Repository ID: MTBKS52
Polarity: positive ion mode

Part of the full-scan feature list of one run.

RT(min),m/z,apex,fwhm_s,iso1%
14.11,158.959,6.1e0,4,-
14.12,167.989,8.1e0,3,-
14.13,110.024,2.3e1,8,-
14.13,466.281,2.0e1,4,-
14.13,443.353,1.5e1,2,-
14.14,570.484,1.4e1,3,-
14.14,138.980,1.4e1,4,-
14.14,149.028,1.1e1,5,-
14.15,100.017,1.6e1,5,-
14.15,156.992,9.1e0,4,-
14.16,604.593,6.1e0,6,-
14.16,201.017,5.1e0,3,-
14.16,552.558,5.1e0,6,-
14.16,483.276,1.1e1,5,-
14.16,102.131,1.1e1,2,-
14.16,182.194,1.0e1,7,-
14.16,100.967,8.1e0,6,-
14.17,140.999,3.5e1,3,-
14.17,186.984,3.3e1,3,-
14.17,270.100,2.1e1,7,-
14.17,560.526,7.1e0,3,-
14.18,448.269,2.4e1,6,-
14.18,110.019,2.3e1,5,-
14.18,142.989,1.8e1,5,-
14.18,592.603,1.2e1,3,-
14.19,541.197,1.4e1,4,-
14.19,394.353,7.1e0,3,-
14.20,102.513,5.1e0,9,-
14.21,270.604,9.1e0,7,-
14.21,114.017,9.1e0,6,-
14.22,144.988,2.2e1,9,-
14.22,101.013,1.1e1,5,-
14.22,634.631,6.1e0,10,-
14.22,115.972,2.4e1,4,-
14.22,101.075,2.0e1,3,-
14.22,178.997,9.8e0,4,-
14.23,114.020,1.3e1,11,-
14.24,125.974,1.3e1,3,-
14.24,452.414,9.1e0,4,-
14.24,564.542,7.1e0,4,-
14.24,648.635,6.1e0,6,-
14.25,505.251,1.8e1,5,-
14.25,101.973,9.1e0,9,-
14.25,443.329,6.1e0,4,-
14.25,751.521,5.1e0,6,-
14.26,598.499,7.1e0,3,-
14.26,498.501,6.1e0,5,-
14.26,468.456,6.1e0,5,-
14.27,183.970,9.1e0,3,-
14.27,526.432,1.9e1,3,-
14.27,102.135,1.2e1,3,-
14.27,663.469,6.1e0,6,-
14.28,145.961,2.1e1,3,-
14.28,487.374,1.3e1,5,-
14.28,113.968,9.1e0,5,-
14.29,142.999,2.3e1,9,-
14.29,524.531,9.1e0,4,-
14.29,187.991,6.1e0,6,-
14.30,117.965,1.2e1,6,-
14.30,453.428,5.1e0,5,-
14.31,244.896,1.0e1,6,-
14.31,707.467,5.1e0,4,-
14.32,258.907,6.1e0,3,-
14.33,311.268,2.4e1,5,-
14.33,144.986,1.6e1,3,-
14.33,140.965,1.4e1,6,-
14.33,570.476,1.1e1,6,-
14.33,582.591,5.9e0,4,-
14.33,593.598,5.1e0,6,-
14.33,543.208,9.1e0,4,-
14.35,578.571,1.2e1,6,-
14.35,109.528,5.1e0,5,-
14.36,145.961,3.0e1,3,-
14.36,466.271,1.9e1,4,-
14.36,505.261,1.8e1,10,-
14.37,183.969,1.0e1,3,-
14.37,117.959,7.3e0,5,-
14.37,246.885,6.1e0,3,-
14.38,142.996,2.2e1,5,-
14.38,485.296,1.4e1,4,-
14.38,109.522,8.1e0,5,-
14.38,438.403,8.1e0,4,-
14.39,440.447,5.1e0,4,-
14.40,144.991,2.0e1,4,-
14.40,614.550,8.1e0,3,-
14.41,399.318,1.1e1,6,-
14.41,532.477,9.8e0,3,-
14.41,527.456,5.1e0,4,-
14.42,422.388,1.2e1,7,-
14.43,186.985,3.5e1,6,-
14.44,113.968,1.6e1,4,-
14.44,580.594,7.1e0,3,-
14.44,188.980,7.5e0,4,-
14.45,115.969,3.1e1,13,-
14.45,101.015,1.3e1,11,-
14.45,258.909,1.2e1,4,-
14.45,508.508,1.0e1,5,-
14.45,112.975,5.1e0,6,-
14.46,539.199,2.3e1,7,-
14.46,101.510,1.2e1,4,-
14.46,137.974,1.2e1,3,-
14.46,286.920,1.2e1,3,-
14.47,223.997,3.7e1,22,-
14.47,270.103,1.6e1,6,-
14.47,480.471,1.0e1,5,-
14.47,146.984,5.9e0,5,-
14.47,469.459,5.1e0,5,-
14.48,596.627,1.1e1,6,-
14.48,244.882,9.1e0,4,-
14.48,454.455,7.1e0,4,-
14.48,470.486,6.1e0,4,-
14.49,241.894,2.0e1,5,-
14.49,145.964,3.0e1,3,-
14.49,467.279,1.3e1,7,-
14.49,566.568,1.2e1,5,-
14.49,185.996,9.1e0,5,-
14.50,154.969,1.1e1,7,-
14.50,485.302,9.1e0,5,-
14.50,182.195,8.1e0,3,-
14.51,102.097,1.0e1,4,-
14.51,125.968,7.1e0,4,-
14.51,453.787,7.1e0,4,-
14.51,687.131,6.1e0,8,-
14.52,313.281,4.3e1,10,-
14.52,110.021,1.7e1,17,-
14.52,639.148,1.2e1,5,-
14.52,113.967,1.1e1,4,-
14.53,623.656,7.1e0,4,-
14.54,592.602,1.1e1,4,-
14.54,100.962,1.0e1,4,-
14.54,674.654,7.1e0,6,-
14.54,186.988,3.5e1,14,-
14.54,546.520,8.1e0,4,-
14.54,112.969,5.1e0,7,-
14.55,311.274,1.8e1,5,-
14.55,576.572,9.1e0,4,-
14.55,467.456,6.1e0,3,-
14.55,619.433,5.1e0,5,-
14.56,101.075,2.8e1,12,-
14.56,662.654,7.4e0,5,-
14.57,165.999,1.8e1,8,-
14.57,492.461,1.4e1,8,-
14.58,241.893,2.7e1,5,-
14.58,646.648,7.1e0,6,-
14.59,256.265,1.6e1,4,-
14.59,101.511,1.5e1,5,-
14.59,149.032,7.1e0,6,-
14.59,517.465,5.1e0,6,-
14.60,102.129,1.3e1,8,-
14.61,606.603,1.3e1,5,-
14.61,636.674,1.1e1,5,-
14.62,688.681,1.2e1,4,-
14.62,509.497,1.2e1,4,-
14.62,927.265,1.1e1,6,-
14.62,485.293,1.0e1,5,-
14.62,185.994,1.0e1,5,-
14.62,338.356,1.0e1,3,-
14.62,147.955,6.1e0,7,-
14.62,314.912,5.1e0,3,-
14.64,256.271,2.1e1,5,-
14.64,496.493,1.1e1,7,-
14.64,490.458,6.1e0,5,-
14.65,520.491,1.4e1,5,-
14.65,610.660,1.2e1,4,-
14.65,468.450,1.1e1,5,-
14.65,724.396,5.1e0,3,-
14.65,182.195,1.3e1,8,-
14.65,558.512,1.0e1,5,-
14.65,224.996,8.1e0,4,-
14.65,467.448,8.1e0,4,-
14.65,242.886,6.1e0,4,-
14.66,313.286,3.5e1,15,-
14.66,584.487,1.3e1,3,-
14.66,780.274,1.0e1,4,-
14.66,633.629,7.1e0,4,-
14.66,285.921,5.1e0,4,-
14.67,638.315,4.6e1,7,-
14.67,495.485,7.4e0,5,-
14.67,663.676,5.1e0,3,-
14.68,144.987,2.0e1,3,-
14.68,580.589,1.5e1,5,-
14.68,112.967,6.1e0,4,-
14.69,523.508,1.2e1,3,-
14.69,536.527,1.0e1,5,-
14.69,179.004,9.1e0,2,-
14.69,313.905,8.9e0,6,-
14.69,100.960,7.1e0,12,-
14.70,102.134,1.7e1,4,-
14.70,632.610,1.3e1,6,-
14.70,536.521,9.1e0,6,-
14.70,367.628,8.1e0,2,-
14.70,624.664,8.1e0,5,-
14.70,639.645,4.7e0,4,-
14.71,590.594,1.0e1,3,-
14.71,622.644,8.1e0,3,-
14.71,102.096,5.1e0,4,-
14.71,688.669,5.1e0,4,-
14.71,271.115,5.1e0,6,-
14.71,165.993,1.9e1,6,-
14.71,648.655,1.7e1,7,-
14.71,715.211,1.0e1,4,-
14.71,452.428,1.0e1,3,-
14.71,609.641,5.7e0,5,-
14.72,144.990,1.8e1,4,-
14.72,572.528,8.1e0,6,-
14.72,188.978,7.1e0,3,-
14.73,284.922,3.5e1,4,-
14.73,604.582,1.5e1,3,-
14.73,634.624,1.2e1,8,-
14.73,526.437,6.1e0,6,-
14.74,241.896,2.1e1,7,-
14.74,508.489,1.6e1,5,-
14.74,484.490,1.5e1,6,-
14.74,505.259,1.5e1,3,-
14.74,137.970,8.1e0,5,-
14.74,494.832,8.1e0,4,-
14.74,516.455,6.1e0,3,-
14.75,138.980,1.1e1,3,-
14.75,658.622,9.1e0,3,-
14.75,674.671,7.1e0,5,-
14.76,115.970,2.8e1,3,-
14.76,578.584,1.2e1,5,-
14.76,291.903,1.1e1,4,-
14.76,646.635,1.0e1,4,-
14.76,675.617,6.1e0,3,-
14.77,494.475,1.8e1,6,-
14.78,286.925,1.7e1,5,-
14.78,590.581,1.5e1,3,-
14.78,182.195,8.1e0,5,-
14.78,533.484,7.1e0,3,-
14.79,141.001,4.2e1,9,-
14.79,616.586,1.6e1,3,-
14.79,125.971,8.4e0,7,-
14.79,101.969,5.4e0,6,-
14.81,604.579,1.5e1,4,-
14.81,546.516,1.4e1,4,-
14.81,160.982,6.1e0,4,-
14.82,536.520,1.9e1,4,-
14.82,524.531,1.5e1,7,-
14.82,612.559,1.0e1,8,-
14.82,674.680,7.1e0,3,-
14.82,101.012,1.5e1,8,-
14.82,582.616,1.1e1,3,-
14.82,547.527,8.1e0,2,-
14.83,101.072,3.2e1,6,-
14.83,637.317,2.4e1,5,-
14.83,506.479,1.8e1,5,-
14.84,564.557,2.3e1,5,-
14.84,552.552,1.8e1,7,-
14.84,484.499,1.2e1,4,-
14.84,746.595,6.1e0,4,-
14.84,131.537,5.1e0,5,-
14.85,644.606,1.2e1,3,-
14.85,140.960,1.1e1,3,-
14.85,283.297,9.2e0,4,-
14.85,575.418,4.9e0,5,-
14.86,453.807,1.8e1,5,-
14.86,548.533,1.6e1,3,-
14.86,137.971,1.3e1,5,-
14.86,224.992,1.1e1,5,-
14.86,591.580,1.0e1,3,-
14.86,647.643,8.1e0,7,-
14.87,241.891,2.5e1,5,-
14.87,534.510,2.1e1,7,-
14.87,247.890,1.0e1,4,-
14.87,284.918,3.4e1,6,-
14.87,145.965,2.5e1,8,-
14.87,569.594,1.4e1,2,-
14.87,542.569,1.2e1,5,-
14.87,638.653,8.1e0,4,-
14.87,663.702,7.1e0,7,-
14.88,550.547,2.4e1,4,-
14.88,622.639,1.9e1,6,-
14.88,632.606,1.1e1,8,-
14.88,422.399,9.1e0,5,-
14.88,686.666,6.6e0,3,-
14.89,313.279,2.8e1,6,-
14.89,115.973,2.5e1,7,-
14.89,100.965,1.1e1,3,-
14.90,313.908,1.9e1,6,-
14.90,494.820,1.5e1,7,-
14.90,454.449,1.1e1,3,-
14.90,541.215,1.0e1,3,-
14.91,101.515,2.1e1,5,-
14.91,504.448,1.0e1,5,-
14.91,668.618,6.0e0,5,-
14.92,634.641,2.4e1,4,-
14.92,608.624,1.8e1,3,-
14.92,125.969,8.6e0,5,-
14.93,574.534,1.9e1,3,-
14.93,117.968,1.7e1,6,-
14.93,145.960,3.5e1,12,-
14.93,564.567,2.3e1,6,-
14.93,518.474,1.3e1,4,-
14.93,167.991,1.3e1,5,-
14.94,188.987,7.1e0,4,-
14.95,496.493,3.1e1,5,-
14.95,523.513,1.3e1,5,-
14.95,630.597,1.0e1,4,-
14.95,609.614,8.1e0,5,-
14.96,110.021,2.7e1,10,-
14.96,494.473,2.7e1,3,-
14.96,244.894,2.6e1,5,-
14.96,101.511,2.3e1,3,-
14.96,526.546,1.6e1,6,-
14.96,607.612,1.2e1,6,-
14.96,672.638,1.2e1,8,-
14.97,646.616,1.8e1,4,-
14.97,182.197,1.3e1,2,-
14.97,183.972,1.2e1,5,-
14.97,456.481,7.0e0,3,-
14.98,520.500,2.5e1,7,-
14.98,498.510,1.9e1,6,-
14.98,117.965,1.7e1,3,-
14.98,470.485,1.2e1,4,-
14.98,591.575,1.4e1,2,-
14.98,112.977,1.2e1,3,-
14.98,639.188,1.0e1,4,-
14.98,617.587,7.1e0,4,-
14.99,453.790,2.6e1,5,-
14.99,146.987,2.2e1,7,-
14.99,582.596,1.9e1,12,-
14.99,553.560,1.0e1,4,-
14.99,163.994,7.1e0,11,-
15.00,578.589,2.0e1,4,-
15.00,565.559,1.1e1,5,-
15.00,215.900,1.0e1,4,-
15.01,241.893,2.3e1,5,-
15.01,636.654,2.2e1,11,-
15.01,337.179,1.1e1,5,-
15.02,538.542,2.5e1,10,-
15.02,512.533,2.3e1,9,-
15.02,618.601,2.0e1,4,-
15.02,570.483,1.1e1,4,-
15.02,201.016,6.1e0,4,-
15.03,338.355,1.7e1,4,-
15.03,690.682,1.6e1,4,-
15.04,114.020,2.0e1,5,-
15.04,576.558,1.7e1,5,53
15.04,101.970,1.5e1,4,-
15.04,468.469,1.5e1,6,-
15.04,138.985,3.3e1,18,-
15.04,580.592,2.9e1,7,-
15.04,142.997,2.9e1,4,-
15.04,102.133,1.6e1,5,-
15.04,113.524,1.3e1,7,-
15.04,273.181,1.2e1,4,-
15.04,247.889,8.1e0,6,-
15.05,534.519,2.1e1,4,-
15.05,634.640,2.1e1,6,-
15.05,644.627,1.4e1,5,-
15.06,550.541,2.3e1,3,-
15.07,313.282,2.3e1,3,-
15.07,224.998,1.9e1,2,-
15.07,111.977,1.1e1,4,-
15.07,597.621,1.1e1,5,-
15.07,172.992,8.1e0,4,-
15.07,240.897,8.1e0,8,-
15.08,101.511,3.9e1,11,-
15.08,604.587,2.4e1,5,-
15.08,188.987,1.3e1,4,-
15.09,110.025,3.2e1,8,-
15.09,154.983,1.9e1,4,-
15.09,581.588,1.8e1,4,-
15.09,686.660,1.6e1,5,-
15.09,494.827,1.9e1,6,-
15.09,927.275,1.2e1,5,-
15.09,413.290,5.1e0,4,-
15.10,508.494,2.6e1,8,-
15.10,660.653,1.8e1,6,-
15.10,125.974,1.8e1,12,-
15.10,546.515,1.7e1,6,-
15.10,579.584,1.5e1,5,-
15.10,178.996,1.3e1,8,-
15.10,586.541,1.3e1,8,-
15.11,606.597,2.6e1,5,-
15.11,575.538,1.5e1,5,-
15.11,111.282,1.4e1,3,-
15.11,598.651,1.1e1,3,-
15.12,165.996,3.8e1,14,-
15.12,142.999,3.1e1,5,-
15.12,608.621,2.6e1,8,-
15.12,664.687,1.5e1,5,-
15.13,101.014,3.3e1,16,-
15.13,518.476,2.2e1,3,-
15.13,588.550,1.6e1,5,-
15.13,688.708,1.4e1,8,-
15.13,360.826,8.1e0,5,-
15.14,567.572,1.5e1,4,-
15.14,110.520,5.1e0,4,-
15.15,117.967,2.7e1,17,-
15.15,137.973,1.9e1,11,-
15.15,509.511,1.7e1,6,-
15.15,105.959,1.2e1,5,-
15.15,490.452,9.1e0,7,-
15.15,564.551,2.6e1,4,-
15.15,100.966,2.1e1,5,-
15.15,188.989,1.0e1,3,-
15.16,618.611,2.2e1,5,-
15.16,715.203,1.9e1,3,-
